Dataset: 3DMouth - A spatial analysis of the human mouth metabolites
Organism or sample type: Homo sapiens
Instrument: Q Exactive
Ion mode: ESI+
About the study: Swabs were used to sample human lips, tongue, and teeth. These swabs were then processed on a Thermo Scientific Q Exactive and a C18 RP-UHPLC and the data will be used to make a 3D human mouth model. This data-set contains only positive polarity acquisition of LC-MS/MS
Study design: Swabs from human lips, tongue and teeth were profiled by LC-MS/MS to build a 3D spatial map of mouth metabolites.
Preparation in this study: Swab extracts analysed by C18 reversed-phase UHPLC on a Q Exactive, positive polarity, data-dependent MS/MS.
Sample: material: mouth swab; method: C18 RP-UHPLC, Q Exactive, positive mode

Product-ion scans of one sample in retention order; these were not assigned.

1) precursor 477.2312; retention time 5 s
|Peak m/z|rel. int.|
|:-:|:-:|
|83.050|37|
|89.061|31|
|89.875|27|
|101.061|48|
|109.092|25|
|111.045|67|
|129.056|33|
|155.072|999|
|156.076|123|
|173.081|220|
|217.107|236|
|302.088|29|
|332.246|33|
|389.188|110|
|433.214|40|

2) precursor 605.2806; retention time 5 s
|Peak m/z|rel. int.|
|:-:|:-:|
|75.073|30|
|111.039|29|
|111.046|181|
|129.057|46|
|131.940|32|
|155.070|999|
|156.075|67|
|173.081|352|
|179.982|33|
|183.947|33|
|217.111|408|
|218.113|55|

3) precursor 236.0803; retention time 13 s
|Peak m/z|rel. int.|
|:-:|:-:|
|84.961|63|
|87.045|34|
|89.061|28|
|90.978|20|
|101.061|23|
|111.045|50|
|155.070|395|
|159.069|25|
|163.028|194|
|169.933|196|
|173.083|81|
|177.057|29|
|181.040|25|
|181.064|43|
|183.912|253|
|185.928|81|
|192.093|20|
|193.100|53|
|201.923|229|
|203.938|233|
|213.922|999|
|214.085|142|
|214.923|86|
|217.110|48|
|219.933|114|
|229.077|24|
|231.933|109|
|236.080|450|

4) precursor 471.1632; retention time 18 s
|Peak m/z|rel. int.|
|:-:|:-:|
|114.092|40|
|120.968|22|
|127.088|19|
|130.051|23|
|136.063|14|
|155.083|11|
|158.118|112|
|159.123|10|
|167.125|29|
|174.898|10|
|176.128|93|
|177.134|26|
|180.905|16|
|196.881|32|
|202.146|10|
|212.851|58|
|214.852|9|
|226.018|12|
|267.046|47|
|274.039|12|
|283.019|168|
|284.027|22|
|289.212|91|
|290.220|33|
|336.949|37|
|351.011|28|
|365.112|30|
|471.162|999|

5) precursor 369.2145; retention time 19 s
|Peak m/z|rel. int.|
|:-:|:-:|
|114.092|131|
|132.102|30|
|158.117|299|
|159.121|29|
|176.128|814|
|177.131|66|
|194.094|101|
|196.091|28|
|202.144|261|
|203.147|26|
|238.120|999|
|239.123|131|
|240.117|280|
|289.212|285|
|290.215|49|
|369.215|194|

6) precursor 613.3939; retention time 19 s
|Peak m/z|rel. int.|
|:-:|:-:|
|114.092|292|
|158.117|918|
|159.121|71|
|289.212|999|
|290.215|147|

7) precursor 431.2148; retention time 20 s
|Peak m/z|rel. int.|
|:-:|:-:|
|90.055|25|
|114.092|80|
|155.070|65|
|158.117|212|
|176.128|999|
|177.131|106|
|202.144|392|
|203.147|55|
|212.852|22|
|267.045|25|
|289.212|164|
|290.215|27|
|300.120|62|
|365.105|46|
|431.215|110|

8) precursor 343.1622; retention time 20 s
|Peak m/z|rel. int.|
|:-:|:-:|
|114.092|447|
|115.095|36|
|158.117|149|
|196.878|54|
|212.852|21|
|245.186|999|
|246.189|170|

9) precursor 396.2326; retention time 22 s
|Peak m/z|rel. int.|
|:-:|:-:|
|85.029|486|
|91.039|33|
|97.029|115|
|100.076|156|
|109.029|45|
|114.092|415|
|123.097|29|
|127.039|208|
|131.094|23|
|145.049|347|
|145.110|502|
|146.053|21|
|158.117|999|
|159.121|86|
|163.060|77|
|167.122|23|
|176.128|851|
|177.131|91|
|202.144|253|
|203.147|39|
|289.212|613|
|290.215|94|
|396.234|49|

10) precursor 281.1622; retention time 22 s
|Peak m/z|rel. int.|
|:-:|:-:|
|114.092|532|
|115.095|32|
|158.117|145|
|245.186|999|
|246.189|144|

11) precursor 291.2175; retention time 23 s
|Peak m/z|rel. int.|
|:-:|:-:|
|114.091|541|
|115.095|361|
|116.071|21|
|116.097|33|
|158.117|839|
|159.121|999|
|160.123|172|
|291.217|203|

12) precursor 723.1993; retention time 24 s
|Peak m/z|rel. int.|
|:-:|:-:|
|85.030|31|
|114.092|48|
|145.050|41|
|158.117|94|
|167.123|232|
|176.130|27|
|245.189|25|
|289.212|72|
|381.010|35|
|381.079|999|
|382.082|156|
|383.079|68|
|407.109|25|

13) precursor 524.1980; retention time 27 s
|Peak m/z|rel. int.|
|:-:|:-:|
|85.029|77|
|97.030|33|
|114.093|30|
|119.049|78|
|123.046|140|
|127.040|29|
|129.104|28|
|136.076|683|
|137.079|73|
|145.051|47|
|147.044|87|
|152.059|75|
|158.120|37|
|165.055|725|
|166.058|88|
|176.131|117|
|182.059|31|
|182.081|999|
|183.084|142|
|202.147|32|
|244.133|43|
|272.069|32|

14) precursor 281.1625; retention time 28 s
|Peak m/z|rel. int.|
|:-:|:-:|
|86.097|44|
|114.092|575|
|115.095|36|
|132.102|56|
|136.062|23|
|158.117|150|
|219.076|34|
|245.186|999|
|246.189|141|

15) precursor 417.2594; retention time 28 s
|Peak m/z|rel. int.|
|:-:|:-:|
|76.040|48|
|111.044|61|
|114.092|413|
|115.095|33|
|129.055|30|
|145.110|37|
|155.070|80|
|158.118|999|
|159.121|84|
|167.123|841|
|173.081|432|
|174.084|50|
|245.187|26|
|417.259|351|

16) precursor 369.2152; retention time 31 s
|Peak m/z|rel. int.|
|:-:|:-:|
|114.092|181|
|132.102|23|
|136.062|22|
|158.118|346|
|159.121|31|
|176.128|859|
|177.132|68|
|194.094|100|
|196.091|25|
|202.144|241|
|238.120|999|
|239.124|123|
|240.117|287|
|245.186|34|
|289.212|290|
|290.216|49|
|369.216|217|

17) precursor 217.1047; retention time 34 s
|Peak m/z|rel. int.|
|:-:|:-:|
|83.050|8|
|111.044|26|
|114.092|399|
|115.095|24|
|129.055|8|
|149.071|13|
|155.070|42|
|158.117|22|
|172.952|10|
|173.081|32|
|193.097|84|
|217.104|999|

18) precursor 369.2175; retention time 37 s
|Peak m/z|rel. int.|
|:-:|:-:|
|114.092|280|
|125.017|45|
|127.077|20|
|158.117|538|
|159.121|53|
|176.107|26|
|176.128|777|
|177.132|62|
|194.094|102|
|196.095|24|
|202.144|269|
|203.150|22|
|238.086|27|
|238.120|999|
|239.123|145|
|240.121|240|
|245.190|34|
|289.212|299|
|290.220|34|
|369.218|184|

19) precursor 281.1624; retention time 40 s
|Peak m/z|rel. int.|
|:-:|:-:|
|114.092|506|
|115.095|31|
|158.118|137|
|193.097|27|
|219.076|44|
|237.087|21|
|245.186|999|
|246.189|137|

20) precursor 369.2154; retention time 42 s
|Peak m/z|rel. int.|
|:-:|:-:|
|114.092|227|
|132.103|31|
|158.117|405|
|159.123|25|
|176.128|799|
|177.132|70|
|194.094|139|
|196.094|23|
|197.031|35|
|202.143|230|
|203.150|28|
|238.120|999|
|239.124|146|
|240.117|247|
|245.190|52|
|289.212|280|
|290.215|43|
|369.216|223|

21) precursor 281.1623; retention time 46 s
|Peak m/z|rel. int.|
|:-:|:-:|
|114.092|473|
|115.095|25|
|158.117|141|
|185.012|36|
|203.022|123|
|219.076|40|
|221.033|66|
|245.186|999|
|246.189|135|
|259.998|34|

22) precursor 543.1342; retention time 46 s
|Peak m/z|rel. int.|
|:-:|:-:|
|136.063|40|
|174.969|250|
|186.969|326|
|187.974|32|
|198.969|504|
|199.974|40|
|210.971|53|
|215.973|43|
|216.980|220|
|217.984|46|
|233.984|61|
|234.993|60|
|260.000|48|
|261.006|238|
|275.998|34|
|277.000|797|
|277.981|33|
|278.008|144|
|279.006|50|
|285.009|50|
|337.022|224|
|363.044|100|
|396.037|37|
|397.049|43|
|416.773|34|
|423.058|253|
|424.065|56|
|543.132|999|

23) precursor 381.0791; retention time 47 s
|Peak m/z|rel. int.|
|:-:|:-:|
|76.023|26|
|114.093|98|
|130.033|31|
|148.044|30|
|156.996|31|
|158.119|31|
|167.123|380|
|169.967|26|
|173.963|44|
|185.013|33|
|199.008|36|
|203.026|207|
|217.990|49|
|218.997|83|
|221.037|105|
|233.062|77|
|236.002|25|
|237.007|25|
|242.997|29|
|255.020|117|
|260.001|30|
|261.005|368|
|262.012|28|
|282.992|75|
|286.017|48|
|301.005|152|
|347.046|24|
|381.079|999|

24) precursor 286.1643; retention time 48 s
|Peak m/z|rel. int.|
|:-:|:-:|
|89.061|25|
|97.030|21|
|100.077|56|
|112.051|99|
|112.077|129|
|114.092|999|
|115.096|65|
|126.023|28|
|128.072|21|
|136.064|85|
|138.093|21|
|151.978|22|
|155.072|66|
|155.989|22|
|156.104|142|
|156.177|208|
|157.180|21|
|158.120|226|
|171.983|26|
|201.994|30|
|203.025|25|
|245.982|97|
|263.996|56|
|267.172|28|
|286.169|79|

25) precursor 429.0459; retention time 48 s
|Peak m/z|rel. int.|
|:-:|:-:|
|114.092|122|
|155.072|43|
|158.117|290|
|159.035|24|
|176.128|275|
|185.012|163|
|187.096|106|
|202.144|98|
|202.996|36|
|203.022|999|
|204.029|76|
|221.033|564|
|222.040|37|
|282.989|73|
|289.212|41|
|300.999|161|
|331.013|32|
|331.034|43|
|331.070|819|
|332.073|146|
|349.087|24|

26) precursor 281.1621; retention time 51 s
|Peak m/z|rel. int.|
|:-:|:-:|
|114.092|488|
|115.095|29|
|158.117|143|
|185.012|35|
|203.022|122|
|219.076|32|
|221.033|58|
|245.186|999|
|246.189|133|
|259.998|37|

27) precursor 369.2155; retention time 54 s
|Peak m/z|rel. int.|
|:-:|:-:|
|114.092|189|
|132.101|30|
|158.118|340|
|159.121|28|
|176.128|824|
|177.132|72|
|183.013|55|
|193.097|28|
|194.094|101|
|196.091|26|
|197.029|179|
|198.030|22|
|202.143|235|
|238.120|999|
|239.124|144|
|240.117|278|
|241.018|67|
|245.186|30|
|249.060|81|
|259.029|21|
|275.039|55|
|289.212|320|
|290.215|53|
|293.050|120|
|337.041|40|
|355.051|33|
|369.217|277|

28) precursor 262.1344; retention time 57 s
|Peak m/z|rel. int.|
|:-:|:-:|
|85.029|37|
|97.029|23|
|100.076|37|
|112.076|54|
|114.092|999|
|115.095|136|
|119.018|36|
|128.023|24|
|155.070|48|
|158.117|465|
|159.121|82|
|173.081|22|
|174.036|45|
|174.112|20|
|182.033|26|
|183.041|32|
|191.039|56|
|197.028|35|
|200.044|37|
|203.022|46|
|209.049|23|
|221.033|27|
|237.123|92|
|245.032|21|
|246.057|35|
|255.062|24|
|262.134|772|

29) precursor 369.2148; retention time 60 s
|Peak m/z|rel. int.|
|:-:|:-:|
|85.030|39|
|114.092|225|
|132.104|35|
|158.120|320|
|176.128|842|
|177.134|79|
|194.094|97|
|202.144|264|
|238.098|59|
|238.120|999|
|239.124|139|
|240.117|290|
|289.212|278|
|290.219|48|
|369.215|253|

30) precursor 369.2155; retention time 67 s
|Peak m/z|rel. int.|
|:-:|:-:|
|114.092|183|
|127.087|22|
|132.103|21|
|158.118|313|
|176.128|866|
|177.134|61|
|194.094|141|
|202.143|241|
|238.098|66|
|238.120|999|
|239.103|26|
|239.128|133|
|240.121|259|
|289.212|325|
|290.220|48|
|369.214|221|

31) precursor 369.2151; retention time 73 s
|Peak m/z|rel. int.|
|:-:|:-:|
|85.030|45|
|114.092|206|
|132.103|23|
|158.120|299|
|176.128|854|
|177.134|59|
|194.094|106|
|202.144|260|
|203.149|22|
|238.120|999|
|239.104|25|
|239.128|128|
|240.121|319|
|289.183|28|
|289.212|357|
|290.219|26|
|369.214|205|

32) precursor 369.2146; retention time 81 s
|Peak m/z|rel. int.|
|:-:|:-:|
|114.092|200|
|158.120|327|
|176.128|799|
|177.134|62|
|194.094|99|
|195.079|25|
|202.144|201|
|238.098|60|
|238.120|999|
|239.104|42|
|239.127|110|
|240.117|230|
|289.211|262|
|369.214|192|

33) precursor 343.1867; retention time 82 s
|Peak m/z|rel. int.|
|:-:|:-:|
|85.030|58|
|89.061|94|
|107.072|51|
|114.092|155|
|127.088|17|
|133.087|19|
|145.051|19|
|155.072|67|
|158.120|55|
|173.083|23|
|175.086|112|
|193.097|102|
|193.135|20|
|218.997|24|
|219.112|281|
|220.117|22|
|229.195|85|
|237.123|407|
|238.130|75|
|245.186|230|
|246.193|45|
|267.138|26|
|281.154|71|
|282.153|17|
|299.164|19|
|325.175|267|
|326.184|57|
|343.186|999|

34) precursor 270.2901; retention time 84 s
|Peak m/z|rel. int.|
|:-:|:-:|
|100.112|23|
|114.092|358|
|114.128|40|
|123.092|33|
|156.175|999|
|157.178|131|
|182.033|29|
|191.039|32|

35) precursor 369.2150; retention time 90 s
|Peak m/z|rel. int.|
|:-:|:-:|
|114.093|290|
|158.120|326|
|176.131|805|
|177.134|88|
|193.052|28|
|194.097|88|
|202.147|234|
|238.120|999|
|239.123|119|
|240.117|274|
|289.217|278|
|290.217|21|
|323.127|57|
|325.116|47|
|369.215|269|

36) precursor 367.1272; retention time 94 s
|Peak m/z|rel. int.|
|:-:|:-:|
|114.093|43|
|158.118|28|
|163.028|60|
|176.131|65|
|189.043|55|
|202.146|21|
|207.054|150|
|233.069|207|
|234.077|22|
|238.120|125|
|251.080|133|
|277.095|276|
|278.099|33|
|289.212|27|
|321.122|999|
|322.125|172|
|323.132|20|

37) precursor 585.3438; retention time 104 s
|Peak m/z|rel. int.|
|:-:|:-:|
|114.091|369|
|123.093|86|
|149.073|47|
|158.117|999|
|159.123|78|
|193.097|169|
|219.076|314|
|220.083|37|
|245.190|57|
|341.161|428|
|342.169|89|
|585.338|322|

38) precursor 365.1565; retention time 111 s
|Peak m/z|rel. int.|
|:-:|:-:|
|163.028|8|
|189.046|5|
|203.056|5|
|207.057|12|
|233.070|15|
|251.080|12|
|277.096|13|
|321.122|15|
|365.156|999|

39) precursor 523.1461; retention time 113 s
|Peak m/z|rel. int.|
|:-:|:-:|
|116.965|27|
|160.992|42|
|179.000|274|
|271.026|150|
|272.029|24|
|273.064|51|
|288.028|233|
|289.036|999|
|290.039|156|
|291.043|65|
|291.080|20|
|306.039|50|
|307.043|31|

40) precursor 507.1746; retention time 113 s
|Peak m/z|rel. int.|
|:-:|:-:|
|119.002|21|
|145.017|31|
|163.028|217|
|181.038|57|
|255.054|21|
|273.064|999|
|274.067|130|
|291.075|341|
|292.078|45|
|507.176|21|

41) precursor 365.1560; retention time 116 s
|Peak m/z|rel. int.|
|:-:|:-:|
|86.097|127|
|87.045|78|
|114.091|999|
|132.103|75|
|141.099|60|
|155.072|114|
|158.120|285|
|193.098|86|
|203.055|145|
|204.248|64|
|217.110|104|
|233.073|80|
|273.069|85|
|277.098|77|
|306.163|69|
|321.127|258|

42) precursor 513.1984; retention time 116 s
|Peak m/z|rel. int.|
|:-:|:-:|
|129.053|20|
|151.034|195|
|173.018|56|
|173.081|46|
|187.008|31|
|213.024|29|
|253.055|41|
|257.050|218|
|257.103|124|
|258.052|42|
|259.079|62|
|279.081|999|
|280.084|130|
|385.097|49|

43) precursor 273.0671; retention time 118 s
|Peak m/z|rel. int.|
|:-:|:-:|
|87.045|83|
|100.076|23|
|100.991|82|
|114.092|298|
|119.002|206|
|124.076|23|
|126.091|106|
|137.012|97|
|142.122|67|
|145.017|96|
|155.070|42|
|158.118|140|
|163.028|999|
|164.031|50|
|170.154|139|
|181.038|267|
|187.028|25|
|217.107|21|
|255.053|58|
|273.064|834|

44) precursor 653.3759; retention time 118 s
|Peak m/z|rel. int.|
|:-:|:-:|
|111.044|21|
|114.092|373|
|115.095|29|
|155.070|91|
|158.117|999|
|159.121|88|
|173.081|38|
|175.086|307|
|176.090|33|
|193.097|60|
|219.112|23|
|222.160|23|
|303.133|24|
|409.196|45|
|653.375|267|

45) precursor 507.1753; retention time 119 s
|Peak m/z|rel. int.|
|:-:|:-:|
|84.045|39|
|86.098|22|
|114.092|231|
|115.095|22|
|136.063|26|
|150.079|67|
|155.072|23|
|158.120|87|
|159.122|22|
|163.028|185|
|181.041|26|
|273.064|999|
|274.073|134|
|291.074|329|
|292.081|34|

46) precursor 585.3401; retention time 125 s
|Peak m/z|rel. int.|
|:-:|:-:|
|114.092|370|
|115.095|22|
|123.092|95|
|149.071|81|
|158.117|999|
|159.121|97|
|193.097|211|
|194.101|26|
|219.076|288|
|220.080|40|
|245.185|61|
|341.160|398|
|342.163|104|
|585.339|311|

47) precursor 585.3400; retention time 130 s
|Peak m/z|rel. int.|
|:-:|:-:|
|114.092|373|
|115.095|24|
|123.092|99|
|149.071|87|
|158.118|999|
|159.121|98|
|193.097|212|
|194.100|24|
|219.076|275|
|220.080|35|
|245.185|64|
|341.160|405|
|342.163|99|
|585.339|297|

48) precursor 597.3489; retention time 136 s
|Peak m/z|rel. int.|
|:-:|:-:|
|84.082|33|
|102.092|139|
|114.092|360|
|158.117|999|
|159.121|90|
|193.064|38|
|193.100|47|
|216.123|65|
|219.076|241|
|220.083|34|
|237.087|214|
|238.094|35|
|245.190|107|
|277.118|69|
|353.170|233|
|354.181|50|
|597.349|377|

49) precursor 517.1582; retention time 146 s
|Peak m/z|rel. int.|
|:-:|:-:|
|229.038|26|
|273.064|33|
|301.059|999|
|302.062|151|
|303.064|20|
|319.069|309|
|320.073|47|

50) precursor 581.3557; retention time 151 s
|Peak m/z|rel. int.|
|:-:|:-:|
|83.086|24|
|114.092|381|
|115.095|20|
|158.117|999|
|159.121|87|
|175.050|44|
|193.061|100|
|193.097|105|
|219.076|61|
|237.087|659|
|238.090|74|
|239.090|20|
|245.186|98|
|319.164|124|
|320.168|28|
|337.175|97|
|338.178|28|
|581.354|327|

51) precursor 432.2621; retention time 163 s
|Peak m/z|rel. int.|
|:-:|:-:|
|77.006|24|
|83.050|57|
|89.060|42|
|95.016|63|
|103.076|999|
|104.079|60|
|109.032|51|
|111.044|131|
|121.032|29|
|127.075|38|
|129.055|32|
|133.086|24|
|135.047|109|
|145.068|21|
|147.047|209|
|147.101|248|
|155.070|892|
|156.073|67|
|165.058|22|
|173.081|190|
|179.073|105|
|191.073|120|
|192.075|20|
|199.096|21|
|217.107|140|
|235.099|49|
|389.180|72|
|397.225|37|
